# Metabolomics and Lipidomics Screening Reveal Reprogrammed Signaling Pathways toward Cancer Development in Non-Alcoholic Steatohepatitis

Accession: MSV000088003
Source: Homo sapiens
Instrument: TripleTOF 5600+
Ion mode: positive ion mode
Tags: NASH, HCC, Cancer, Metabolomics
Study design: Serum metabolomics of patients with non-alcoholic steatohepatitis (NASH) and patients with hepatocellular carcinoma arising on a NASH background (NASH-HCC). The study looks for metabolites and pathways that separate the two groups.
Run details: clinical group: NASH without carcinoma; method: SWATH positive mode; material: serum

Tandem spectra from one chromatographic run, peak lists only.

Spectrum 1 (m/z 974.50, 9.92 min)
806.547,64%
951.490,70%
952.947,83%
955.004,57%
955.446,90%
957.441,76%
958.153,83%
959.314,57%
961.593,58%
961.991,57%
963.811,77%
964.112,64%
964.260,68%
967.771,71%
968.291,61%
969.298,58%
969.445,58%
969.610,68%
970.174,58%
970.966,100%
972.298,75%
972.621,71%

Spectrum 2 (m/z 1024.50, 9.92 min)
896.292,61%
1000.311,58%
1003.203,51%
1004.734,96%
1006.482,58%
1007.808,78%
1008.044,78%
1008.179,51%
1008.564,58%
1009.512,59%
1010.631,100%
1011.174,58%
1012.708,71%
1013.219,55%
1014.547,58%
1016.379,52%
1017.489,68%
1018.799,68%
1019.459,78%
1019.859,49%
1020.534,65%
1021.482,69%

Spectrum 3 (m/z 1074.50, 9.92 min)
1055.465,50%
1055.809,100%
1056.177,55%
1056.477,74%
1056.832,58%
1057.166,60%
1057.543,60%
1058.485,47%
1059.045,55%
1060.850,68%
1062.186,53%
1062.493,52%
1063.039,50%
1063.836,55%
1064.480,47%
1064.837,68%
1065.530,42%
1066.810,63%
1067.872,42%
1069.539,61%
1069.640,48%
1070.483,85%

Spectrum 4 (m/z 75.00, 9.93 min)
51.021,1%
53.002,13%
53.037,2%
55.053,2%
56.050,6%
58.062,5%
59.052,100%
60.048,5%
60.080,7%
61.036,28%
68.050,3%
69.043,24%
72.047,4%
72.081,9%

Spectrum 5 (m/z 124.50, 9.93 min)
58.065,71%
59.050,5%
59.072,15%
60.078,4%
65.038,9%
67.049,4%
70.065,6%
72.080,4%
73.065,5%
77.037,4%
84.039,4%
86.095,6%
91.055,4%
104.108,4%
107.080,4%
114.089,3%
116.069,3%
117.065,3%
118.086,100%
119.086,14%
120.082,6%
121.032,10%

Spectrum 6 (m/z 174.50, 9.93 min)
70.065,27%
73.065,31%
84.080,61%
84.958,29%
105.069,26%
107.052,35%
116.064,26%
118.086,35%
130.085,39%
133.065,49%
135.044,95%
135.106,27%
137.111,28%
143.117,37%
146.062,55%
149.024,76%
152.148,24%
157.097,27%
158.095,33%
162.114,100%
170.091,35%
171.109,25%

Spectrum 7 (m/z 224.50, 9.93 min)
73.065,48%
77.038,19%
91.055,25%
93.071,40%
121.065,17%
130.077,17%
131.106,18%
141.001,21%
149.025,100%
151.108,17%
159.065,41%
165.055,39%
177.058,23%
203.054,39%
205.163,64%
206.162,18%
207.162,29%
208.131,17%
217.108,28%
219.175,32%
220.179,43%
222.112,20%

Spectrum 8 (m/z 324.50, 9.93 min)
98.984,13%
112.897,17%
133.086,22%
199.171,19%
203.055,13%
255.115,45%
279.090,15%
283.178,16%
283.241,16%
300.194,14%
301.121,100%
302.137,30%
305.163,26%
307.098,21%
307.188,15%
309.165,12%
312.141,14%
315.120,16%
317.115,31%
318.202,24%
319.212,12%
321.132,26%

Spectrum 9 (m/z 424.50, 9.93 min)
112.896,69%
133.087,48%
149.025,36%
151.079,40%
185.119,100%
207.038,39%
221.087,45%
231.169,38%
295.107,60%
297.239,45%
304.755,42%
315.254,50%
328.179,58%
385.189,45%
397.138,36%
401.155,34%
403.161,52%
409.184,43%
414.280,61%
415.256,55%
421.221,52%
422.222,37%

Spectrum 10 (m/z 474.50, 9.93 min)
112.895,10%
147.067,15%
207.035,12%
221.086,14%
222.087,13%
225.055,44%
281.052,12%
295.108,13%
319.097,100%
320.100,15%
341.020,47%
342.024,10%
369.122,19%
429.096,34%
430.091,16%
431.085,13%
445.116,51%
446.116,15%
447.118,11%
453.211,11%
462.161,13%
465.255,17%

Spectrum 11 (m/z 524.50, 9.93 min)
133.089,14%
147.065,21%
221.086,16%
281.052,100%
282.053,27%
283.052,21%
319.096,24%
326.967,14%
351.025,13%
415.040,21%
416.031,17%
487.305,15%
503.103,34%
504.113,14%
505.106,16%
505.225,15%
507.233,14%
509.261,14%
512.216,18%
516.322,17%
517.105,16%
519.147,21%

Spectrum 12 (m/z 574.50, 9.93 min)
112.897,23%
133.085,16%
221.086,15%
541.325,16%
545.312,21%
551.245,34%
551.285,19%
553.280,50%
555.087,23%
556.332,15%
557.289,16%
559.325,31%
560.343,31%
562.343,15%
562.377,15%
563.275,19%
564.353,17%
565.311,19%
567.286,100%
568.251,50%
569.295,43%
571.273,14%

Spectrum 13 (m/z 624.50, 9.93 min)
221.088,19%
267.003,9%
281.050,14%
355.070,73%
356.074,24%
357.066,19%
589.345,11%
603.365,31%
604.380,12%
606.404,10%
609.381,20%
610.184,100%
611.187,64%
611.299,13%
612.186,41%
613.180,18%
613.322,34%
617.358,9%
618.345,10%
619.393,35%
620.390,48%
621.374,15%

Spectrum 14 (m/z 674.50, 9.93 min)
133.087,9%
355.075,10%
429.093,16%
430.099,9%
629.350,10%
633.395,9%
647.389,11%
655.350,20%
657.347,100%
658.362,28%
659.366,28%
660.370,13%
662.407,15%
663.323,13%
663.418,92%
664.416,36%
665.401,22%
669.288,17%
669.365,9%
671.341,44%
672.303,11%
672.345,16%

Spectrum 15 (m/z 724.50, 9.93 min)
114.894,3%
699.289,3%
701.375,100%
702.247,3%
702.370,40%
703.372,13%
704.384,10%
705.366,6%
707.448,44%
708.444,16%
709.455,4%
710.306,3%
710.413,5%
711.302,3%
712.265,3%
713.322,5%
715.360,21%
716.364,10%
718.401,6%
720.389,4%
721.401,5%
722.308,6%

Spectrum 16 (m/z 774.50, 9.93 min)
112.895,26%
682.380,28%
754.320,39%
755.292,37%
757.353,63%
758.200,44%
758.348,26%
759.229,65%
759.348,43%
759.385,65%
760.215,44%
761.378,100%
762.392,74%
763.361,26%
763.421,35%
766.380,33%
767.592,52%
768.339,35%
768.457,33%
770.366,33%
771.359,54%
772.220,30%

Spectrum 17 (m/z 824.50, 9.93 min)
610.509,33%
802.351,34%
803.225,27%
803.418,83%
804.423,33%
804.508,54%
805.431,100%
806.922,25%
807.386,86%
808.198,46%
809.898,38%
810.405,38%
811.350,31%
812.356,87%
812.536,39%
813.414,39%
813.526,31%
814.366,46%
817.420,54%
818.388,54%
818.869,60%
822.373,27%

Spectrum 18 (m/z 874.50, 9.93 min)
112.898,43%
628.477,36%
644.445,61%
646.448,33%
648.461,39%
660.441,53%
702.450,54%
734.351,32%
805.360,29%
850.838,40%
851.427,30%
852.316,77%
854.324,50%
856.369,55%
859.523,35%
861.379,30%
861.458,30%
861.851,45%
863.429,100%
866.326,35%
868.499,30%
872.405,55%

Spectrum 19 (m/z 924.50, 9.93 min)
112.898,14%
780.340,14%
826.449,18%
902.930,15%
903.425,20%
903.671,17%
904.477,100%
905.299,12%
905.478,41%
906.272,16%
908.435,18%
909.399,15%
910.236,35%
911.520,12%
911.923,20%
912.902,14%
913.471,12%
914.268,13%
919.701,17%
921.472,19%
922.448,15%
922.941,13%

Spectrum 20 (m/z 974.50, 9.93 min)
951.463,59%
951.577,65%
951.812,62%
952.386,68%
953.667,48%
955.963,48%
956.206,48%
956.485,51%
956.931,65%
958.101,49%
958.538,51%
959.613,75%
961.449,100%
964.254,54%
965.456,54%
967.699,49%
967.982,49%
968.526,62%
968.806,46%
970.936,90%
971.182,49%
971.789,54%

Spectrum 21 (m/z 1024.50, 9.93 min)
912.268,34%
994.166,42%
1002.465,100%
1003.084,36%
1004.499,33%
1004.760,33%
1005.302,33%
1005.945,52%
1006.957,57%
1007.928,33%
1008.561,76%
1009.445,43%
1010.651,38%
1012.479,48%
1013.131,38%
1014.466,50%
1017.203,43%
1017.311,67%
1018.128,86%
1020.150,38%
1020.976,62%
1022.466,53%

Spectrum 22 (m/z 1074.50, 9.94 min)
1052.002,66%
1052.448,66%
1053.468,67%
1054.521,88%
1055.481,99%
1055.809,100%
1056.137,53%
1056.815,89%
1058.533,99%
1059.288,72%
1062.028,50%
1062.539,53%
1062.741,66%
1062.816,53%
1064.805,55%
1067.554,66%
1068.255,50%
1068.449,86%
1068.672,50%
1070.487,58%
1071.377,72%
1072.531,59%

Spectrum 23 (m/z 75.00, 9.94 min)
51.022,1%
53.002,16%
53.038,4%
56.047,3%
58.037,2%
58.069,8%
59.054,100%
60.047,9%
60.081,3%
61.039,17%
62.036,2%
65.040,2%
69.045,21%
70.067,4%
72.079,4%

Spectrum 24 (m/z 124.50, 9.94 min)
55.053,3%
56.050,3%
58.064,51%
59.049,8%
59.072,16%
65.036,8%
70.064,6%
72.080,7%
73.065,4%
77.040,3%
84.958,3%
91.053,4%
93.063,3%
104.105,5%
107.063,3%
114.065,3%
115.052,4%
117.064,4%
118.085,100%
119.090,9%
121.027,5%
122.092,4%

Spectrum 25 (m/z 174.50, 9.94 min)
70.068,37%
84.082,48%
84.960,42%
93.057,33%
105.072,30%
107.049,52%
116.070,36%
117.067,36%
118.088,42%
120.080,31%
130.085,67%
135.044,71%
145.064,33%
149.024,100%
152.145,32%
157.100,51%
162.114,91%
163.041,74%
163.129,46%
165.050,35%
170.100,61%
171.112,37%

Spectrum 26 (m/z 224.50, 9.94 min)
73.065,49%
79.055,17%
91.055,29%
93.072,26%
119.048,18%
121.067,23%
129.068,32%
141.003,20%
149.026,100%
155.070,17%
159.066,56%
165.056,53%
175.146,18%
177.054,25%
203.052,50%
205.158,85%
207.161,24%
211.118,20%
217.111,25%
219.177,24%
220.182,30%
222.115,31%

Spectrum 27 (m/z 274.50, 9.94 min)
57.070,2%
86.098,2%
104.107,7%
121.027,4%
124.999,3%
147.083,2%
149.023,100%
150.025,11%
184.073,2%
201.047,3%
205.085,6%
221.016,2%
251.204,2%
255.112,3%
257.139,2%
258.112,12%
259.112,2%
265.148,2%
267.132,2%
269.137,3%
270.277,3%
272.181,2%

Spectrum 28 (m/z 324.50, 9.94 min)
89.059,25%
112.896,31%
114.892,31%
177.111,25%
197.930,29%
199.175,19%
219.018,34%
255.108,33%
256.117,24%
280.086,19%
282.155,25%
283.106,19%
293.170,21%
301.126,100%
302.126,24%
305.156,28%
307.098,21%
309.150,21%
310.108,21%
314.218,21%
317.120,53%
321.129,39%

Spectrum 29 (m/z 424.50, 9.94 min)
89.062,37%
112.897,84%
133.084,70%
149.023,52%
207.031,39%
221.087,57%
243.100,46%
271.059,56%
279.141,47%
295.104,97%
296.110,44%
321.180,40%
341.009,41%
343.014,47%
369.131,43%
399.261,42%
408.175,40%
409.184,100%
413.104,40%
413.265,43%
421.177,38%
421.245,43%

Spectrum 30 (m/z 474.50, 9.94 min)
147.065,15%
207.031,17%
221.083,25%
225.055,59%
281.051,14%
295.106,15%
319.097,100%
320.102,18%
341.019,47%
342.016,19%
343.018,14%
429.090,27%
445.124,41%
446.117,21%
447.128,16%
451.214,11%
453.204,12%
459.177,15%
463.164,13%
465.239,25%
467.249,15%
472.308,17%

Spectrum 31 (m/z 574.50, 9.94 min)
133.085,15%
177.112,14%
222.082,17%
349.225,16%
545.306,20%
547.323,23%
551.264,69%
552.212,47%
553.251,52%
553.317,26%
554.198,21%
555.291,18%
559.333,43%
562.332,14%
565.221,31%
565.278,14%
567.277,100%
568.284,32%
569.289,67%
570.306,25%
571.058,16%
571.279,30%

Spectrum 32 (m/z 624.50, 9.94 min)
133.087,12%
221.086,15%
266.999,10%
281.056,21%
355.070,71%
356.071,34%
357.070,14%
603.365,48%
604.359,20%
608.404,11%
609.241,11%
610.187,100%
611.189,52%
611.327,18%
612.182,50%
612.333,12%
613.197,25%
613.322,27%
619.396,43%
620.386,46%
621.379,10%
622.391,10%

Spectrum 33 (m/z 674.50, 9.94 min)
133.087,12%
177.115,10%
296.066,8%
341.018,11%
429.091,18%
430.097,10%
633.380,9%
647.404,10%
650.396,16%
651.404,13%
655.350,26%
657.348,100%
658.342,26%
661.358,9%
662.397,8%
663.231,7%
663.416,86%
664.411,43%
665.421,12%
669.324,11%
671.337,32%
672.349,13%

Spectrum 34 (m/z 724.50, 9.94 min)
112.893,4%
299.171,4%
685.327,4%
701.369,100%
702.373,27%
703.379,10%
704.372,8%
706.413,3%
706.548,4%
707.442,29%
708.433,13%
709.393,4%
709.454,3%
710.461,2%
711.369,3%
713.343,3%
715.348,18%
716.355,10%
717.355,8%
718.374,4%
719.371,4%
722.453,3%

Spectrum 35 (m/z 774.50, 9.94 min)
701.422,28%
726.496,32%
750.438,42%
751.279,33%
751.507,33%
752.412,66%
756.838,41%
757.342,39%
758.219,74%
758.359,44%
758.423,29%
759.239,41%
759.375,42%
759.875,39%
760.215,46%
761.392,100%
764.371,48%
768.358,43%
768.899,33%
771.336,30%
771.423,28%
772.352,39%

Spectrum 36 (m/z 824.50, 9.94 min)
219.030,24%
356.086,22%
429.094,21%
594.529,25%
623.535,33%
803.401,54%
803.901,42%
804.394,67%
804.496,56%
805.394,25%
805.482,37%
806.449,46%
807.424,31%
808.094,29%
810.404,100%
811.438,33%
816.135,33%
816.355,33%
817.384,59%
818.424,29%
819.401,44%
822.503,42%

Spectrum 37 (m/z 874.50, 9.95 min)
112.893,47%
219.030,53%
626.495,46%
680.405,41%
704.392,49%
794.372,52%
853.463,77%
854.412,85%
855.399,100%
858.446,54%
864.392,74%
865.731,46%
866.441,54%
867.115,39%
867.423,59%
867.906,54%
868.429,62%
868.621,39%
869.412,39%
870.424,47%
870.587,70%
871.923,47%

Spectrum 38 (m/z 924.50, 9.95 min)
660.416,22%
744.423,21%
901.024,25%
903.448,26%
903.943,23%
904.300,21%
904.488,100%
905.498,48%
905.886,26%
906.285,48%
906.462,56%
909.812,21%
911.431,26%
913.684,21%
913.952,23%
914.920,29%
917.392,36%
917.754,37%
918.397,24%
921.486,29%
922.765,21%
922.950,75%

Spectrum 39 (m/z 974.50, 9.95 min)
944.173,54%
946.414,91%
951.550,48%
952.721,49%
953.479,100%
955.454,54%
956.494,55%
958.471,91%
959.343,55%
959.835,48%
961.542,48%
962.653,55%
963.453,48%
964.450,61%
965.476,55%
965.865,80%
966.308,79%
967.921,67%
968.069,61%
968.256,79%
971.947,55%
972.971,58%

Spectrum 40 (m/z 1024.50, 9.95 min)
885.459,60%
1001.223,78%
1001.999,84%
1003.162,99%
1003.777,56%
1004.095,63%
1004.447,60%
1006.864,56%
1008.014,57%
1008.134,64%
1009.299,71%
1009.831,64%
1012.207,78%
1013.482,78%
1013.903,75%
1015.369,71%
1017.899,96%
1018.049,64%
1018.161,93%
1018.770,85%
1019.969,64%
1022.480,100%

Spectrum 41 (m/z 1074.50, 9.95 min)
1052.500,51%
1054.689,39%
1055.809,68%
1056.164,100%
1056.502,59%
1057.291,48%
1058.684,38%
1061.159,36%
1061.502,49%
1061.586,33%
1061.842,44%
1062.179,44%
1063.458,33%
1063.792,33%
1065.487,32%
1065.811,49%
1066.482,56%
1068.793,33%
1069.034,40%
1069.263,55%
1071.508,39%
1072.274,58%

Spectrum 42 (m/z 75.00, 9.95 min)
51.024,1%
53.002,12%
53.035,3%
54.000,3%
55.054,3%
56.049,5%
57.033,2%
58.042,2%
58.066,4%
59.050,100%
60.048,5%
60.082,1%
61.032,12%
65.039,4%
69.045,21%
70.066,5%
71.952,2%
72.048,2%
72.081,8%
73.063,2%

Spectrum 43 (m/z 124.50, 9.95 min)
55.052,4%
58.064,65%
59.049,9%
59.072,19%
61.029,5%
65.037,8%
70.063,8%
72.079,7%
73.064,7%
77.037,6%
84.044,4%
86.095,4%
91.053,4%
93.063,4%
104.107,6%
108.081,4%
109.063,4%
114.094,5%
118.085,100%
119.089,7%
120.084,3%
121.029,7%

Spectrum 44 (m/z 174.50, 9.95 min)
59.051,21%
70.065,36%
73.065,21%
84.082,49%
84.961,30%
93.067,25%
103.041,31%
105.070,26%
116.074,24%
118.083,39%
120.084,31%
130.089,54%
133.066,30%
135.045,93%
135.111,20%
143.118,43%
149.023,60%
157.097,33%
159.081,28%
162.112,100%
163.039,58%
170.098,21%

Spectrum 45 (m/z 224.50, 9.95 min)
73.065,46%
77.040,29%
91.055,21%
93.070,25%
119.052,24%
129.070,29%
131.106,22%
133.100,22%
141.001,20%
145.100,25%
149.023,100%
159.067,60%
165.056,63%
177.056,41%
203.051,66%
205.159,77%
207.166,40%
214.094,27%
217.106,31%
219.174,21%
220.180,40%
222.116,22%

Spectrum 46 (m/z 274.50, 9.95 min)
57.070,4%
104.107,11%
112.895,2%
121.027,3%
124.998,3%
133.091,2%
147.082,2%
149.023,100%
150.025,13%
161.098,4%
184.073,3%
201.043,3%
205.086,10%
221.018,4%
251.167,3%
258.111,17%
259.121,2%
264.188,2%
266.043,2%
269.140,2%
269.184,2%
270.278,5%

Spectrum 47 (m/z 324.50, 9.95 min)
59.053,43%
89.060,24%
98.984,44%
112.895,62%
133.089,40%
149.024,24%
187.094,28%
197.924,27%
198.117,23%
199.100,24%
199.173,36%
240.093,31%
255.115,100%
267.176,25%
283.242,46%
301.132,44%
302.120,26%
305.062,32%
307.121,24%
308.251,22%
317.117,23%
317.154,39%

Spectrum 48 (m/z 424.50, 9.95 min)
89.061,32%
112.897,38%
131.070,34%
133.087,57%
143.098,31%
149.026,55%
185.121,37%
207.037,33%
243.103,38%
245.121,41%
295.104,48%
355.068,42%
385.217,48%
399.251,36%
401.209,52%
402.197,40%
405.218,59%
407.209,32%
409.178,100%
415.257,35%
419.161,37%
421.189,66%

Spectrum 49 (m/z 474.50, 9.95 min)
147.063,29%
207.028,23%
221.081,21%
225.052,34%
281.051,14%
295.103,12%
319.095,72%
341.013,72%
342.020,25%
343.013,14%
369.119,18%
370.119,12%
429.088,36%
430.088,15%
431.091,18%
445.115,100%
446.119,19%
447.123,23%
454.218,17%
459.276,14%
462.149,17%
465.237,25%

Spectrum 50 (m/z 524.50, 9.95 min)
147.064,20%
221.087,20%
225.059,16%
281.050,100%
282.052,40%
283.055,17%
319.098,23%
341.019,17%
341.081,15%
415.032,23%
495.128,24%
501.287,14%
503.112,41%
505.109,15%
509.276,27%
511.188,32%
515.336,14%
517.113,19%
518.304,18%
519.144,34%
520.142,20%
521.152,13%

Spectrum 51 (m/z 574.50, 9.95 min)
112.895,28%
133.086,23%
222.076,22%
371.106,28%
551.227,49%
551.285,29%
551.328,25%
552.220,67%
553.241,40%
553.282,26%
559.329,44%
561.085,58%
561.489,22%
563.339,18%
564.358,40%
565.244,22%
567.278,100%
568.279,31%
569.289,83%
570.279,39%
571.279,37%
572.295,30%

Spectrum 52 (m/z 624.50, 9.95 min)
133.088,10%
177.111,10%
221.086,15%
266.999,10%
281.053,14%
355.069,75%
356.079,17%
357.074,14%
400.982,13%
601.321,11%
603.360,30%
606.382,18%
610.189,100%
611.190,44%
611.257,14%
611.307,10%
612.186,33%
612.310,10%
613.183,23%
613.328,47%
619.388,45%
620.394,44%

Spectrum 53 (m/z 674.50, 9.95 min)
133.087,15%
221.149,11%
343.012,16%
355.071,19%
429.089,29%
430.087,11%
431.079,14%
513.317,13%
651.386,15%
655.332,55%
656.338,16%
657.229,20%
657.333,96%
657.376,22%
658.354,24%
659.355,24%
662.369,18%
663.267,12%
663.416,100%
664.412,60%
666.410,14%
671.333,83%

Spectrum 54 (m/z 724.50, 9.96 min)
112.897,4%
177.112,4%
320.702,4%
701.369,100%
702.222,4%
702.373,29%
703.358,16%
703.585,4%
704.383,7%
707.434,41%
708.352,6%
708.445,13%
708.520,5%
709.367,5%
709.450,4%
710.448,7%
711.400,6%
715.342,15%
716.351,10%
717.368,11%
719.367,4%
722.402,6%

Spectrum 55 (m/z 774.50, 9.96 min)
561.254,25%
752.387,40%
753.358,29%
754.897,26%
756.853,46%
757.369,55%
757.831,48%
758.221,93%
758.366,56%
759.220,100%
759.373,80%
760.069,33%
760.222,72%
761.397,85%
763.373,37%
764.402,30%
764.769,26%
765.377,33%
766.452,39%
767.380,30%
768.483,58%
771.391,39%

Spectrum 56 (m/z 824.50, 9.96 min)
112.894,41%
770.352,37%
772.388,35%
787.429,42%
800.811,43%
801.341,33%
803.413,100%
803.865,36%
804.405,33%
805.431,62%
806.406,55%
807.395,65%
808.434,31%
813.350,47%
813.531,50%
813.856,40%
814.428,58%
815.461,43%
817.375,53%
818.503,34%
819.380,38%
821.429,38%

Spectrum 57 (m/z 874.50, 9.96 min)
112.895,46%
781.311,42%
783.452,42%
844.743,44%
851.439,72%
853.862,69%
854.488,72%
857.460,61%
859.381,70%
859.770,50%
860.346,44%
861.325,78%
864.317,45%
864.383,67%
864.833,100%
865.353,50%
865.529,44%
869.415,81%
869.474,45%
869.966,44%
870.441,50%
872.521,50%

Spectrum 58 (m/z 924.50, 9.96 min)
808.307,24%
876.255,40%
902.722,24%
903.433,100%
903.897,24%
904.477,61%
905.399,25%
905.484,51%
906.728,32%
908.247,41%
909.961,24%
910.238,34%
911.552,54%
911.871,27%
913.966,41%
914.264,34%
917.320,27%
919.892,31%
920.938,24%
921.416,34%
922.141,32%
922.434,27%

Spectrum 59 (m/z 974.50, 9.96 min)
112.895,49%
952.498,84%
954.180,64%
954.425,55%
955.491,74%
956.131,68%
956.440,77%
956.952,64%
957.817,58%
958.153,100%
958.504,64%
959.304,52%
959.723,78%
962.295,68%
964.814,52%
964.921,58%
965.183,62%
965.262,65%
965.442,71%
967.448,52%
967.769,49%
972.661,58%

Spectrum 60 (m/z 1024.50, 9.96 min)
912.199,43%
993.613,45%
995.421,42%
1001.478,57%
1003.460,60%
1003.663,42%
1004.647,72%
1005.487,69%
1006.220,42%
1007.971,91%
1009.500,48%
1009.793,42%
1010.453,100%
1010.976,73%
1011.199,58%
1011.858,42%
1012.478,46%
1016.328,46%
1020.195,42%
1020.865,52%
1022.009,54%
1022.505,73%
